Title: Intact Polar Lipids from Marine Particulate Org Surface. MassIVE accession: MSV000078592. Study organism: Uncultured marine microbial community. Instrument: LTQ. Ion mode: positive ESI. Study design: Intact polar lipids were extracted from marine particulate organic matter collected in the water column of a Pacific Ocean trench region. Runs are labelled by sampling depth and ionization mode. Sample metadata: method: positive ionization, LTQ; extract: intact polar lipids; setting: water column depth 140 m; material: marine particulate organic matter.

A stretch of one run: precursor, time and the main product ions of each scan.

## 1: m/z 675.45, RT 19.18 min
(666.3464,0.070), (663.8807,0.076), (659.4549,0.112), (658.3956,0.752), (657.3696,1.000), (656.4725,0.858), (647.2513,0.092), (646.2545,0.080), (644.1685,0.119), (643.1343,0.279), (642.3264,0.140), (640.2791,0.146), (639.2773,0.104), (638.5629,0.071), (630.2216,0.073), (629.2733,0.150), (625.3259,0.160), (616.3541,0.123), (615.3613,0.154), (614.1442,0.075), (600.1082,0.090), (588.5029,0.087), (538.4481,0.093), (535.5340,0.125), (527.3176,0.085), (526.2543,0.136), (382.9387,0.072), (380.2084,0.157), (367.4152,0.241), (362.3473,0.108), (353.3721,0.116), (350.4300,0.099), (322.3182,0.146), (311.0739,0.077), (308.3125,0.114), (282.2976,0.305)

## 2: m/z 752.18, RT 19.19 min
(735.2075,0.118), (734.3689,0.463), (733.4149,1.000), (732.7141,0.474), (722.9691,0.089), (719.7396,0.069), (715.5760,0.083), (701.4285,0.053), (691.5799,0.059), (679.1376,0.077), (672.6505,0.081), (670.6723,0.058), (655.4621,0.127), (654.3275,0.119), (653.3941,0.123), (652.4631,0.190), (610.5808,0.086), (609.3356,0.093), (597.6174,0.096), (590.3951,0.079), (589.4631,0.120), (588.3145,0.068), (572.4042,0.238), (571.3401,0.428), (570.3856,0.376), (569.7293,0.067), (557.8291,0.062), (557.0938,0.068), (554.5834,0.098), (553.6144,0.091), (552.4950,0.130), (440.3864,0.070), (355.3837,0.251), (354.3033,0.199), (340.0848,0.053), (285.2044,0.064)

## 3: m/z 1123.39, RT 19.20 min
(1109.9806,0.068), (1106.5850,0.132), (1105.5797,0.446), (1104.6829,0.182), (1103.8885,0.070), (1090.4548,0.057), (1089.5695,0.038), (1087.7419,0.053), (1087.1394,0.044), (1079.4395,0.072), (1068.4041,0.036), (1063.8064,0.034), (1062.5868,0.033), (895.5554,0.052), (867.4784,0.072), (850.6195,0.065), (849.3666,0.135), (845.3792,0.034), (841.4949,0.055), (795.4283,0.036), (778.4805,0.168), (777.3508,1.000), (775.2543,0.038), (641.6075,0.046), (594.3724,0.036), (538.3046,0.061), (537.2802,0.163), (528.3978,0.033), (519.0493,0.045), (513.3591,0.040), (502.1068,0.036), (483.2014,0.036), (465.2666,0.716), (443.2509,0.038), (395.3190,0.033), (313.2502,0.080)

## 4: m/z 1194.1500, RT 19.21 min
(1177.7028,0.267), (1177.0665,0.022), (1176.2501,0.029), (1175.4141,0.042), (1174.4739,0.038), (1164.9216,0.022), (1161.2961,0.032), (1159.7661,0.036), (1158.8164,0.029), (1157.9436,0.019), (1156.8312,0.020), (999.2858,0.051), (998.2800,0.051), (958.4103,0.087), (957.3660,0.818), (956.4047,1.000), (955.5380,0.257), (921.5698,0.063), (896.9639,0.031), (849.4042,0.757), (847.3126,0.036), (840.7438,0.037), (785.3733,0.019), (784.5601,0.070), (731.5504,0.023), (729.0676,0.080), (678.1968,0.026), (675.3372,0.036), (641.4457,0.069), (623.5073,0.022), (619.3748,0.030), (563.3904,0.041), (537.2965,0.080), (519.3904,0.024), (501.2982,0.031), (353.2939,0.020)

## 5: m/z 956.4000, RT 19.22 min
(679.2473,0.263), (678.1473,0.306), (677.1166,0.263), (647.3348,0.446), (646.2964,0.316), (645.1860,0.242), (629.1810,1.000), (628.1425,0.950), (627.1417,0.379), (626.3244,0.028), (619.4302,0.017), (610.5235,0.027), (602.4942,0.014), (596.1735,0.032), (573.5135,0.041), (557.2070,0.267), (556.1716,0.142), (555.1819,0.095)

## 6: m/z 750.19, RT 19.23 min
(733.4112,0.112), (732.3441,0.734), (731.4334,1.000), (730.5752,0.427), (723.1985,0.126), (718.2065,0.151), (713.9516,0.089), (705.0604,0.086), (671.1667,0.076), (670.5336,0.076), (652.4728,0.116), (622.9973,0.080), (609.5248,0.118), (597.4248,0.121), (588.9329,0.106), (587.4291,0.082), (586.5550,0.444), (570.4521,0.320), (569.3918,0.217), (568.4860,0.709), (555.3200,0.078), (551.4545,0.078), (550.5182,0.199), (523.2252,0.095), (421.0325,0.090), (408.3068,0.111), (385.4407,0.139), (384.8277,0.125), (359.3795,0.076), (354.2748,0.225), (311.3510,0.140), (285.1595,0.319), (282.2451,0.119), (274.2803,0.098), (265.0449,0.077), (257.2642,0.122)

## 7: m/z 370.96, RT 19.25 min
(353.0398,0.178), (328.9349,1.000), (310.9511,0.212), (294.9899,0.097), (286.9831,0.022), (268.8720,0.063), (252.8336,0.029), (237.1078,0.024), (234.7776,0.010), (203.0726,0.026), (195.0294,0.287), (161.0118,0.012), (116.9133,0.029)

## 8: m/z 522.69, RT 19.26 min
(509.2658,0.046), (508.1344,0.097), (507.0755,0.025), (506.3599,0.013), (505.4026,0.415), (504.3518,0.022), (503.2576,0.027), (496.2420,0.019), (495.1909,0.043), (494.1997,0.044), (493.1678,0.015), (480.3024,0.014), (477.4235,0.015), (468.2427,0.021), (467.2594,0.040), (466.5491,0.020), (461.1757,0.015), (440.1776,0.014), (439.2711,0.023), (438.2011,0.011), (410.3958,0.018), (392.3267,0.157), (322.2076,0.014), (298.3125,1.000), (296.3182,0.038), (279.2177,0.043), (270.2800,0.786), (268.3095,0.047)

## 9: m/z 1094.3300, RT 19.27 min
(1077.4846,0.164), (1076.3979,0.462), (1075.3855,1.000), (1074.3452,0.463), (1067.0562,0.102), (1061.5029,0.139), (1060.4119,0.201), (1057.4504,0.092), (822.4774,0.096), (821.3875,0.227), (765.2131,0.146), (764.2595,0.343), (763.2291,0.227), (697.7488,0.118), (696.5288,0.649), (561.3044,0.093), (560.2723,0.124), (559.3040,0.110), (547.1952,0.108), (545.2860,0.142), (538.2335,0.106), (537.1463,0.420), (531.2385,0.139), (530.2264,0.197), (529.2591,0.238), (528.4577,0.148), (517.3229,0.103), (515.2361,0.393), (514.2189,0.382), (513.2268,0.791), (501.3144,0.144), (495.3728,0.164), (487.3426,0.133), (486.2545,0.109), (485.1876,0.215), (401.2715,0.135)

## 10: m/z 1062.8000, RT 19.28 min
(1045.3844,0.034), (1044.3894,0.178), (1043.3634,0.375), (1029.0664,0.022), (1019.3345,0.022), (1018.3860,0.069), (1017.4055,0.140), (1016.5818,0.017), (1015.3792,0.019), (784.1129,0.023), (783.1909,0.031), (557.2578,0.059), (531.2141,0.044), (530.2487,0.039), (529.1753,0.169), (516.3998,0.032), (515.2725,0.097), (514.1844,0.219), (513.1876,1.000), (511.3828,0.020), (505.3524,0.026), (503.3714,0.018), (502.2498,0.014), (501.2486,0.081), (489.2791,0.015), (488.2339,0.017), (487.2693,0.063), (486.3309,0.075), (485.2532,0.351), (471.2734,0.020), (470.3168,0.025), (461.1557,0.019), (458.2791,0.015), (457.2712,0.047), (455.3094,0.016), (442.3425,0.035)

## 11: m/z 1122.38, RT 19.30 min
(1105.4221,0.176), (1104.5476,0.384), (1103.5703,0.691), (1096.7432,0.083), (1090.2109,0.081), (1089.4078,0.204), (1085.6030,0.109), (1077.4890,0.104), (1071.2694,0.098), (989.9532,0.084), (894.6180,0.105), (865.7223,0.081), (849.2655,0.439), (847.5234,0.142), (843.4541,0.116), (842.6034,0.114), (777.4556,0.739), (776.4385,0.290), (775.4957,0.927), (656.2769,0.085), (641.3706,0.153), (577.1724,0.151), (549.6123,0.090), (538.6370,0.092), (537.2621,0.326), (529.2793,0.294), (521.6750,0.081), (520.4110,0.092), (515.7896,0.107), (501.2622,0.142), (487.4176,0.114), (466.3187,0.183), (465.2320,1.000), (413.1365,0.120), (339.2659,0.099), (311.3582,0.225)

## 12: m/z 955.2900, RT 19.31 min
(683.6192,0.023), (678.1824,0.083), (677.1645,0.457), (675.3340,0.036), (647.1092,0.040), (646.2521,0.345), (645.2841,0.539), (644.0866,0.055), (628.1885,0.363), (627.1877,1.000), (626.3918,0.130), (625.4556,0.017), (618.4959,0.024), (596.2325,0.033), (595.2479,0.040), (571.0290,0.011), (556.1078,0.012), (555.1914,0.218), (545.9603,0.024), (533.0850,0.016), (473.9164,0.038)

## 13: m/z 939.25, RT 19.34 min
(661.1859,0.077), (660.1345,0.038), (659.1802,0.080), (630.1826,0.020), (629.1511,1.000), (628.1393,0.300), (627.1396,0.616), (556.2640,0.051), (554.2146,0.011)

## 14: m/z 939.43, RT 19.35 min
(744.3909,0.013), (662.1533,0.019), (661.1757,0.128), (660.1746,0.030), (659.1326,0.065), (630.2128,0.135), (629.1829,1.000), (628.1830,0.148), (627.1839,0.318), (556.2232,0.051)

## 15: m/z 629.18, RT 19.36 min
(597.2101,0.026), (569.1727,0.021), (557.1949,0.223), (556.1748,1.000), (555.1260,0.142), (553.7878,0.010)

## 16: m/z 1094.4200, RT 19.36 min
(1077.5601,0.715), (1076.4489,0.245), (1075.4214,0.466), (1074.3716,0.209), (1059.5697,0.056), (1047.5796,0.061), (849.5118,0.238), (821.3893,0.341), (764.2996,0.118), (763.2524,0.070), (749.5436,0.083), (747.4196,0.061), (697.5382,0.085), (696.4651,0.162), (559.3928,0.131), (545.2157,0.104), (537.1848,1.000), (530.2913,0.107), (529.1799,0.152), (523.5374,0.177), (519.1660,0.205), (515.1763,0.174), (514.2594,0.166), (513.3067,0.174), (501.1649,0.209), (495.3517,0.064), (485.2026,0.088), (483.2204,0.102), (465.3511,0.054), (437.2183,0.072), (419.2708,0.137), (401.3507,0.107), (395.3063,0.129), (329.2748,0.052), (311.2686,0.133), (309.2801,0.055)

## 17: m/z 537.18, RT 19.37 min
(520.0375,0.132), (519.2354,0.977), (501.2358,0.874), (481.3654,0.090), (457.3537,0.178), (447.0158,0.138), (439.4150,0.176), (435.1765,0.142), (423.2563,0.202), (419.2670,0.226), (415.2626,0.088), (403.1002,0.133), (401.3637,0.325), (395.2444,0.623), (377.2068,0.202), (372.1196,0.101), (365.2390,0.095), (357.1974,0.156), (353.3198,0.133), (341.3239,0.103), (327.2628,0.161), (311.8361,0.089), (311.1524,1.000), (309.1432,0.855), (293.2319,0.695), (291.1404,0.161), (281.2894,0.081), (269.3215,0.300), (265.3093,0.194), (239.0284,0.141), (229.1068,0.136), (227.1386,0.210), (215.0025,0.078), (211.2251,0.120), (202.1834,0.076), (157.0753,0.086)

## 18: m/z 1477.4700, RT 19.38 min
(1460.7596,0.114), (1459.7963,0.217), (1459.0305,0.393), (1458.0393,0.310), (1446.5092,0.115), (1445.3622,0.453), (1444.3221,0.141), (1443.1855,0.142), (1441.5062,0.104), (1439.9872,0.109), (1434.2463,0.099), (1429.8168,0.138), (1427.7045,0.105), (1415.5814,0.122), (1414.7344,0.300), (1413.7103,0.463), (1396.8855,0.130), (1379.1038,0.105), (1377.5110,0.098), (1371.6851,0.104), (1322.1792,0.101), (1317.4874,0.104), (1200.5173,0.183), (1199.3945,0.210), (1198.4788,0.202), (1197.6610,0.181), (1182.4290,0.198), (1181.3237,0.127), (1166.5282,0.132), (1149.8204,0.153), (1053.3553,0.141), (970.5165,0.120), (892.3446,0.098), (865.3315,0.172), (624.5083,0.134), (623.4268,1.000)

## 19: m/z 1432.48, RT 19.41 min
(1415.1747,0.359), (1414.2806,1.000), (1413.1741,0.181), (1412.5160,0.429), (1406.1880,0.211), (1401.6315,0.181), (1400.8114,0.263), (1399.5474,0.203), (1386.1077,0.342), (1381.6897,0.182), (1371.9771,0.264), (1370.1279,0.269), (1351.8992,0.297), (1310.8827,0.195), (1293.3770,0.198), (1238.4097,0.294), (1155.1823,0.321), (1154.2313,0.361), (1153.2103,0.433), (1151.6023,0.231), (1140.0759,0.204), (1137.2764,0.191), (905.2349,0.265), (890.6163,0.181), (857.5875,0.235), (856.7404,0.218), (819.2261,0.179), (802.6028,0.275), (801.6182,0.244), (800.6410,0.500), (787.1761,0.202), (641.5242,0.179), (627.2598,0.324), (624.9684,0.179), (623.3721,0.194), (577.4713,0.280)

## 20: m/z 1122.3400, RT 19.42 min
(1105.6487,0.371), (1104.5259,0.166), (1103.4299,0.127), (1090.4148,0.024), (1089.2222,0.037), (1087.7125,0.021), (1085.1404,0.018), (1078.5457,0.020), (1077.5302,0.018), (928.3351,0.023), (927.4608,0.020), (926.5258,0.025), (850.4601,0.030), (849.4141,0.102), (777.4949,1.000), (776.5624,0.168), (775.4314,0.210), (658.2764,0.024), (641.5955,0.088), (551.5537,0.029), (549.4384,0.031), (538.2246,0.020), (537.1729,0.116), (529.3610,0.041), (519.3394,0.041), (513.3755,0.028), (501.2383,0.033), (466.2350,0.041), (465.2056,0.689), (447.1781,0.041), (403.2038,0.018), (401.2959,0.018), (395.2479,0.023), (385.3946,0.025), (313.2621,0.057), (311.2104,0.054)

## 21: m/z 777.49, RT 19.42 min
(759.3046,0.039), (758.3466,0.049), (697.6686,0.057), (565.2984,0.039), (551.5458,0.609), (549.4326,0.041), (539.2709,0.028), (521.2359,0.033), (503.1746,0.117), (478.2022,0.018), (467.2161,0.032), (465.2528,1.000), (448.1210,0.024), (447.1860,0.402), (429.3277,0.113), (412.0140,0.026), (411.2253,0.063), (348.3218,0.024), (347.2234,0.185), (346.2238,0.020), (341.1180,0.041), (331.1661,0.080), (329.2266,0.066), (325.0144,0.019), (313.2950,0.745), (311.3682,0.065), (304.2379,0.020), (266.2703,0.021), (265.0308,0.034), (260.8620,0.028), (257.2328,0.123), (239.2253,0.424), (237.0809,0.385), (220.1053,0.021), (219.2214,0.056), (209.1058,0.043)

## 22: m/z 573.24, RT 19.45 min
(554.8748,0.034), (529.2582,0.114), (528.5154,0.022), (497.2459,0.027), (485.2322,0.109), (467.2431,0.048), (447.2242,0.463), (403.2271,0.031), (379.1474,0.046), (361.2668,0.023), (359.3096,0.126), (353.1364,0.044), (343.2879,0.032), (335.1677,0.196), (323.0660,0.044), (317.3212,0.044), (315.1843,0.031), (304.9779,0.022), (299.0753,0.026), (291.1913,1.000), (288.9738,0.022), (265.0171,0.069), (255.1772,0.077), (253.1391,0.053), (247.2280,0.062), (235.1674,0.146), (221.0976,0.059), (217.0863,0.020), (209.0555,0.054), (198.9711,0.022), (191.1222,0.032), (177.1123,0.073), (175.0309,0.059), (173.0720,0.025), (165.1065,0.038), (162.9756,0.040)

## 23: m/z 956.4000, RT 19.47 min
(938.3942,0.011), (937.4913,0.015), (924.4482,0.018), (923.4346,0.094), (922.4738,0.019), (678.1752,0.173), (677.2122,0.426), (676.4370,0.115), (675.3871,0.023), (646.1761,0.225), (645.1845,0.529), (644.4382,0.129), (643.3071,0.041), (628.1356,0.395), (627.1473,1.000), (626.3174,0.188), (625.2330,0.056), (610.1556,0.016), (609.1980,0.030), (595.2225,0.012), (573.2162,0.010), (556.2195,0.068), (555.1628,0.180), (554.1843,0.019)

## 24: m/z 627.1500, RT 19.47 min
(610.2892,0.151), (609.1999,0.364), (608.2444,0.038), (596.1995,0.062), (595.0430,0.141), (583.1833,0.017), (568.2224,0.040), (567.2094,0.060), (556.1829,0.400), (555.1214,1.000), (554.3295,0.198), (553.5342,0.025), (552.2718,0.055), (551.2619,0.099), (550.1959,0.030), (523.2149,0.017)

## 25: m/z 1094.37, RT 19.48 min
(1077.5275,0.612), (1076.5026,0.297), (1075.4604,0.417), (1074.1628,0.165), (1059.4945,0.068), (1051.7374,0.058), (849.5000,0.240), (848.8510,0.077), (821.4448,0.338), (764.3793,0.071), (749.3924,0.174), (696.4719,0.100), (559.3615,0.057), (537.1627,1.000), (531.1747,0.067), (530.2734,0.068), (529.3368,0.104), (523.3235,0.235), (519.3363,0.249), (515.3226,0.104), (514.2996,0.134), (513.1758,0.254), (501.1728,0.194), (486.2846,0.056), (485.3314,0.083), (483.2534,0.095), (465.1487,0.072), (437.2579,0.071), (419.1572,0.117), (403.3135,0.096), (401.3317,0.130), (395.2071,0.110), (377.3685,0.063), (327.3381,0.056), (311.3132,0.153), (309.3715,0.068)

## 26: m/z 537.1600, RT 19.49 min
(521.2083,0.066), (520.2938,0.068), (519.1559,1.000), (501.3672,0.588), (483.3356,0.095), (465.2830,0.085), (457.2645,0.088), (439.2119,0.533), (437.4742,0.096), (421.1125,0.083), (419.4082,0.162), (415.3413,0.080), (403.3387,0.215), (401.2298,0.073), (395.2662,0.340), (377.2877,0.093), (373.3150,0.069), (371.4121,0.107), (365.2394,0.108), (360.2299,0.080), (327.2571,0.323), (311.1684,0.764), (309.1931,0.366), (295.2765,0.092), (293.2625,0.615), (291.2208,0.313), (269.0093,0.127), (267.1807,0.087), (241.0286,0.080), (237.1815,0.104), (225.1466,0.079), (211.0653,0.099), (209.1562,0.170), (193.2005,0.072), (185.0964,0.073), (171.1499,0.065)

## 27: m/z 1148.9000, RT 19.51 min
(1131.6284,0.076), (1130.5685,0.052), (1129.5150,0.034), (1126.9849,0.012), (1117.3295,0.030), (1116.2505,0.069), (1115.2040,0.061), (1112.9497,0.016), (1094.4845,0.017), (956.3267,0.014), (955.4359,0.167), (954.3571,0.831), (953.3385,1.000), (922.5330,0.011), (921.5896,0.013), (870.5969,0.012), (849.5970,0.013), (837.2599,0.013), (803.4999,0.021), (677.2413,0.012), (676.1857,0.011), (675.3363,0.016), (644.1956,0.010), (643.1996,0.012), (537.3765,0.020), (513.2928,0.010)

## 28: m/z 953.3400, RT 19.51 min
(921.3674,0.016), (677.1917,0.010), (676.2256,0.077), (675.1804,0.365), (645.1937,0.020), (644.1394,0.118), (643.1028,0.504), (627.2028,0.014), (626.2115,0.226), (625.1024,1.000), (607.1434,0.033), (593.2871,0.018), (575.2357,0.014), (570.2491,0.011), (554.1902,0.049), (553.1600,0.179)

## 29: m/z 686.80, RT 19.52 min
(670.4785,0.391), (669.2952,1.000), (668.3852,0.972), (667.5413,0.604), (655.1403,0.191), (652.6646,0.203), (642.4156,0.225), (641.3814,0.292), (628.2378,0.189), (627.2468,0.286), (626.3270,0.135), (625.3705,0.186), (614.2126,0.169), (613.2167,0.172), (612.3403,0.242), (607.2792,0.934), (606.3603,0.177), (605.2891,0.402), (601.4637,0.229), (587.4297,0.243), (569.2043,0.180), (546.5546,0.155), (517.3332,0.144), (487.2444,0.135), (459.3229,0.287), (449.3168,0.393), (432.0584,0.480), (431.0333,0.797), (430.0573,0.580), (429.0039,0.378), (371.0704,0.281), (356.1647,0.172), (344.0812,0.140), (343.0696,0.236), (341.9989,0.299), (341.0651,0.278)

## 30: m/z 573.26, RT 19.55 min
(555.1730,0.103), (554.4139,0.062), (545.1870,0.058), (529.3242,0.231), (514.3212,0.030), (497.3577,0.140), (485.3562,0.156), (447.2034,0.562), (411.1036,0.028), (403.1812,0.114), (379.0458,0.039), (360.9822,0.040), (359.2033,0.146), (353.1115,0.026), (343.1850,0.037), (335.2097,0.197), (323.0156,0.085), (317.2173,0.041), (309.0927,0.076), (305.0812,0.035), (291.2015,1.000), (289.2419,0.032), (279.1201,0.036), (274.2645,0.026), (265.0502,0.053), (255.2695,0.068), (253.1265,0.036), (247.0827,0.107), (237.1653,0.040), (235.0974,0.096), (221.0746,0.091), (209.0540,0.052), (191.0520,0.028), (177.1252,0.101), (175.1774,0.058), (165.1205,0.042)

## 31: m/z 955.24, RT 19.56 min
(936.6133,0.017), (935.5864,0.011), (923.4957,0.020), (922.4936,0.027), (921.3394,0.025), (677.1653,0.361), (676.2957,0.071), (675.1556,0.097), (645.1339,0.465), (644.3215,0.130), (643.1461,0.185), (627.1401,1.000), (626.1310,0.174), (625.1299,0.308), (609.2576,0.026), (595.0827,0.019), (572.1827,0.016), (555.1719,0.193), (554.0920,0.025), (553.1251,0.039)

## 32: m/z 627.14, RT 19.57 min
(609.1924,0.332), (608.2313,0.040), (595.1895,0.120), (594.2266,0.022), (583.2070,0.012), (577.1780,0.013), (568.1143,0.015), (567.0748,0.060), (565.3223,0.010), (555.1471,1.000), (554.1806,0.201), (553.2379,0.015), (551.2956,0.065), (550.3431,0.032), (523.3102,0.020)

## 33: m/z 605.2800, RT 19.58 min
(588.3098,0.027), (587.2322,0.112), (586.2419,0.080), (578.1357,0.012), (577.1674,0.039), (576.0182,0.032), (574.2801,0.024), (573.2128,0.051), (562.2293,0.364), (561.2397,1.000), (558.3403,0.012), (555.2730,0.010), (547.0411,0.011), (546.1503,0.113), (545.2770,0.169), (544.6544,0.076), (532.3212,0.018), (531.1309,0.011), (530.1410,0.032), (529.2331,0.131), (528.2265,0.165), (527.5351,0.028), (526.2438,0.024), (518.4764,0.012), (517.3152,0.010), (501.2751,0.015), (500.2080,0.039), (499.3309,0.019), (498.2590,0.016), (497.2311,0.045)

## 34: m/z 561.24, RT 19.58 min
(546.2443,0.012), (530.3391,0.136), (529.2087,1.000), (519.5442,0.010), (516.7649,0.018), (515.3333,0.025), (514.2873,0.058), (503.1579,0.033), (502.1998,0.241), (501.1653,0.503), (499.4464,0.017), (498.2103,0.290), (497.1832,0.997), (487.1956,0.014), (486.1019,0.014), (471.2222,0.022), (470.2508,0.072), (469.4156,0.037), (443.2589,0.026)

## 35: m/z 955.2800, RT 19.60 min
(911.8383,0.027), (782.3229,0.024), (677.3633,0.694), (676.6296,0.141), (674.3211,0.077), (645.1503,0.933), (627.1313,1.000), (626.2062,0.130), (625.3051,0.090), (610.0573,0.056), (609.3106,0.037), (595.0109,0.059), (575.5134,0.128), (556.2290,0.056), (555.3545,0.185), (554.1975,0.028)

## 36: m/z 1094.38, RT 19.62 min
(1077.4976,0.739), (1076.4054,0.605), (1075.4182,0.874), (1074.3784,0.272), (1073.7054,0.090), (1059.4331,0.093), (1057.3979,0.090), (1047.2814,0.126), (898.9010,0.091), (849.3776,0.239), (821.4000,0.367), (764.2092,0.142), (749.5811,0.236), (748.9515,0.114), (747.4106,0.137), (696.4321,0.092), (559.2720,0.158), (538.2088,0.089), (537.1454,1.000), (531.2711,0.112), (530.2872,0.194), (529.1190,0.299), (523.4907,0.204), (519.1998,0.216), (515.3364,0.241), (514.2605,0.314), (513.2129,0.543), (501.1758,0.315), (486.3100,0.105), (485.3162,0.176), (483.3030,0.099), (465.1948,0.121), (437.1552,0.192), (419.2386,0.159), (401.2189,0.093), (311.2392,0.162)

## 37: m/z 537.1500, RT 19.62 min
(519.3151,1.000), (501.3171,0.133), (483.3281,0.092), (476.1020,0.078), (472.8854,0.065), (465.1695,0.122), (457.2856,0.172), (439.2998,0.350), (421.4450,0.106), (419.2768,0.150), (412.9595,0.056), (409.1783,0.072), (397.0067,0.110), (395.2487,0.193), (383.2264,0.082), (377.2464,0.075), (371.3648,0.058), (354.9739,0.069), (327.3599,0.196), (325.0893,0.064), (319.2336,0.060), (311.3760,0.378), (309.3025,0.112), (293.3060,0.198), (291.1492,0.114), (281.0144,0.103), (269.2101,0.224), (263.2167,0.123), (239.1711,0.158), (227.1293,0.116), (225.2043,0.173), (214.9810,0.055), (208.9939,0.054), (197.1935,0.061), (185.0627,0.051), (183.0908,0.155)

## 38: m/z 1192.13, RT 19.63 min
(1174.3481,0.015), (1173.4043,0.023), (1172.2911,0.015), (1158.5022,0.017), (997.3101,0.025), (996.4153,0.016), (956.3594,0.190), (955.4044,1.000), (954.7936,0.311), (953.5725,0.020), (677.0526,0.027), (645.2061,0.019), (627.1681,0.015)

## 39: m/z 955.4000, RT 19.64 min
(678.2601,0.036), (677.1610,0.403), (676.1198,0.035), (675.1827,0.011), (646.2200,0.033), (645.1572,0.478), (644.2991,0.090), (643.1113,0.020), (628.1899,0.059), (627.1522,1.000), (626.0883,0.125), (625.0684,0.043), (609.2135,0.027), (595.2375,0.019), (572.1383,0.011), (555.2043,0.179), (554.2631,0.018), (553.2393,0.013)

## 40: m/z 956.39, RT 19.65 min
(938.3286,0.011), (924.4200,0.025), (923.4167,0.067), (678.2563,0.134), (677.2237,0.364), (676.4298,0.050), (675.1972,0.015), (646.1362,0.215), (645.1552,0.517), (644.3080,0.090), (643.1658,0.028), (628.2000,0.401), (627.2043,1.000), (626.3011,0.136), (625.1163,0.034), (610.3289,0.015), (609.1843,0.022), (595.3216,0.013), (556.2146,0.084), (555.1881,0.179), (554.1669,0.016)
